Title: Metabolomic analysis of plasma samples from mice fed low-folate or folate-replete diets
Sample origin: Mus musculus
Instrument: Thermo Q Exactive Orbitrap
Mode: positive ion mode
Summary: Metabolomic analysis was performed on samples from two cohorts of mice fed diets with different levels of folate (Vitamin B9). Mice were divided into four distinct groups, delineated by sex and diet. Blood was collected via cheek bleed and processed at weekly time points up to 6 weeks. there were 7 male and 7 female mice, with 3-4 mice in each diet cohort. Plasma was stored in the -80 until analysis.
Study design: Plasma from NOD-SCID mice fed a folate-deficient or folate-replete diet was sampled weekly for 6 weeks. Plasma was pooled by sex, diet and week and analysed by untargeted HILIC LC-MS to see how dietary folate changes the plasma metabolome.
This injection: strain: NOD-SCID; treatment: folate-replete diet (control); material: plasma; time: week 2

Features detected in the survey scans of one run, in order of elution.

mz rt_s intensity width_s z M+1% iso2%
237.196 321 1.1e5 37 - - -
371.315 321 8.9e4 23 - - -
126.091 321 8.3e4 20 - - -
186.113 321 8.1e4 10 - - -
455.188 322 5.6e5 17 1 25 -
92.639 322 3.4e5 46 - - -
836.744 322 2.9e5 15 - - -
144.066 322 2.7e5 25 - - -
573.314 322 2.6e5 34 - - -
212.177 322 1.9e5 49 - - -
92.822 322 1.4e5 20 - - -
933.458 322 1.3e5 39 - - -
92.785 322 1.1e5 8 - - -
157.067 322 1.1e5 10 - - -
143.082 322 1.0e5 45 - - -
87.063 322 1.0e5 17 - - -
864.575 322 8.4e4 11 - - -
840.732 323 3.9e5 23 3 91 -
439.185 323 2.4e5 18 - - -
92.044 323 2.3e5 55 - - -
237.123 323 2.2e5 18 - - -
250.080 323 1.4e5 21 - - -
848.393 323 1.4e5 10 - - -
175.123 323 1.3e5 14 - - -
89.618 323 1.1e5 21 - - -
862.431 323 1.1e5 10 - - -
227.139 323 1.1e5 21 - - -
896.767 323 1.1e5 10 - - -
156.138 323 1.0e5 62 - - -
179.093 323 9.4e4 18 - - -
251.000 323 9.1e4 33 - - -
215.103 323 7.8e4 12 - - -
150.055 323 7.4e4 32 - - -
621.313 324 5.7e5 30 - - -
548.810 324 2.0e5 33 - - -
147.984 324 1.1e5 14 - - -
277.199 324 8.6e4 20 - - -
796.523 324 8.5e4 24 - - -
226.107 324 8.2e4 11 - - -
252.049 324 7.3e4 18 - - -
148.097 326 3.0e5 21 - - -
164.092 326 9.6e4 15 - - -
151.087 326 8.4e4 39 - - -
251.047 326 8.1e4 11 - - -
801.618 326 7.8e4 7 - - -
244.111 327 1.3e5 20 - - -
933.959 327 8.9e4 11 - - -
102.066 328 4.0e5 5 - - -
431.305 328 2.1e5 28 - - -
271.166 328 1.1e5 18 - - -
186.185 328 8.3e4 20 - - -
182.027 329 3.0e5 17 - - -
219.195 330 1.0e5 32 - - -
130.159 332 5.9e5 26 - - -
324.845 332 2.6e5 16 - - -
326.844 332 1.1e5 14 - - -
195.123 332 1.1e5 49 - - -
430.302 333 9.8e5 37 - - -
206.140 333 7.6e4 15 - - -
111.092 334 1.4e5 11 - - -
138.103 334 1.0e5 12 - - -
85.076 335 7.2e5 5 - - -
98.071 335 6.7e5 5 - - -
86.093 335 1.6e5 19 - - -
215.035 335 1.2e5 18 - - -
405.199 336 1.4e5 31 - - -
521.330 336 9.6e4 13 - - -
131.162 336 7.4e4 11 - - -
121.072 337 6.1e5 13 - - -
144.102 337 5.3e5 21 - - -
235.050 339 2.2e5 13 - - -
322.847 339 1.9e5 19 - - -
434.038 339 8.5e4 7 - - -
86.075 340 1.8e5 21 - - -
90.065 340 1.3e5 6 - - -
258.108 340 9.4e4 25 - - -
301.172 340 7.7e4 8 - - -
830.088 340 7.5e4 8 - - -
228.232 340 7.4e4 16 - - -
76.076 341 6.4e5 3 - - -
132.097 341 4.7e5 21 - - -
132.062 341 3.5e5 19 - - -
370.233 341 3.2e5 43 - - -
132.096 341 3.0e5 13 - - -
146.118 341 1.5e5 10 - - -
132.094 341 1.1e5 18 - - -
237.048 341 1.1e5 13 - - -
86.101 341 1.1e5 8 - - -
94.065 341 7.8e4 19 - - -
115.123 341 7.5e4 13 - - -
209.092 342 1.0e6 17 1 14 -
132.107 342 5.6e5 20 - - -
514.312 342 5.5e5 30 1 30 -
192.066 342 5.2e5 15 - - -
86.099 342 3.0e5 20 - - -
231.074 342 1.7e5 10 - - -
92.639 342 1.5e5 12 - - -
316.136 342 1.3e5 20 - - -
193.095 342 1.3e5 20 - - -
212.106 342 1.2e5 5 - - -
139.076 342 1.0e5 23 - - -
91.107 343 2.6e5 19 - - -
136.076 343 2.1e5 28 - - -
221.035 343 2.0e5 22 - - -
146.060 343 1.3e5 24 - - -
843.738 343 8.6e4 10 - - -
371.218 343 8.3e4 20 - - -
141.123 343 8.2e4 13 - - -
173.129 344 5.0e5 17 - - -
85.028 344 3.7e5 9 - - -
133.099 344 3.3e5 19 - - -
136.022 344 2.2e5 166 - - -
90.066 344 1.7e5 5 - - -
812.671 344 1.1e5 6 - - -
393.290 344 7.4e4 21 - - -
294.155 346 4.8e5 36 - - -
84.508 346 3.5e5 12 - - -
86.951 346 1.8e5 14 - - -
362.138 346 1.4e5 22 - - -
87.175 346 1.4e5 16 - - -
96.826 346 1.2e5 6 - - -
87.062 346 9.3e4 9 - - -
179.093 346 8.4e4 12 - - -
176.066 347 2.9e5 22 - - -
87.511 347 2.2e5 19 - - -
116.107 347 1.6e5 13 - - -
226.119 347 1.2e5 23 - - -
933.458 347 1.1e5 16 - - -
284.124 347 1.0e5 21 - - -
132.085 347 8.0e4 14 - - -
92.713 347 7.6e4 10 - - -
86.094 348 2.7e5 15 - - -
757.555 348 2.0e5 59 - - -
129.066 348 1.6e5 24 - - -
170.118 348 1.2e5 28 - - -
905.593 348 1.1e5 41 - - -
208.191 348 1.0e5 17 - - -
212.177 348 9.0e4 13 - - -
210.079 348 8.2e4 20 - - -
261.121 348 7.9e4 29 - - -
872.782 349 9.1e5 14 - - -
205.120 349 3.4e5 22 - - -
860.419 349 2.5e5 18 3 135 -
86.951 349 2.0e5 42 - - -
804.403 349 1.8e5 23 - - -
102.091 349 1.7e5 14 - - -
137.082 349 1.6e5 20 - - -
96.901 349 1.4e5 12 - - -
336.193 349 1.3e5 29 - - -
186.160 349 1.1e5 48 - - -
92.822 349 9.5e4 13 - - -
90.177 349 9.0e4 8 - - -
126.091 349 8.6e4 14 - - -
89.729 349 7.9e4 27 - - -
842.735 350 4.7e5 27 - - -
84.508 350 3.5e5 8 - - -
221.092 350 2.1e5 30 - - -
229.118 350 2.0e5 17 - - -
90.066 350 1.8e5 7 - - -
127.039 350 1.4e5 17 - - -
422.184 350 1.2e5 10 - - -
226.108 350 9.5e4 8 - - -
87.287 350 8.4e4 24 - - -
369.351 351 6.8e5 37 - - -
187.058 351 1.6e5 8 - - -
830.414 351 1.6e5 12 - - -
774.597 351 1.4e5 16 - - -
866.765 351 1.2e5 14 - - -
92.119 351 1.1e5 12 - - -
848.391 351 1.0e5 13 - - -
92.713 351 8.9e4 5 - - -
204.109 352 4.9e5 15 - - -
164.071 352 2.1e5 17 - - -
866.097 352 1.3e5 14 - - -
801.618 352 1.2e5 20 - - -
420.331 352 1.2e5 6 - - -
676.206 352 1.1e5 22 - - -
353.207 352 1.0e5 6 - - -
227.102 352 1.0e5 6 - - -
126.055 352 7.6e4 14 - - -
303.071 354 1.6e5 13 - - -
92.822 354 1.2e5 14 - - -
138.066 354 1.1e5 14 - - -
228.123 354 1.0e5 21 - - -
246.134 354 1.0e5 8 - - -
175.090 354 8.6e4 17 - - -
137.046 355 1.0e6 5 - - -
204.198 355 4.1e5 9 - - -
843.069 355 3.2e5 28 - - -
212.084 355 3.1e5 15 - - -
151.144 355 2.8e5 16 - - -
204.106 355 2.7e5 12 - - -
237.911 355 2.6e5 15 - - -
92.639 355 2.4e5 14 - - -
843.404 355 2.1e5 26 - - -
160.133 355 1.7e5 17 - - -
536.166 355 1.2e5 12 - - -
167.034 355 9.4e4 12 - - -
621.313 356 4.2e5 27 - - -
840.733 356 4.1e5 8 - - -
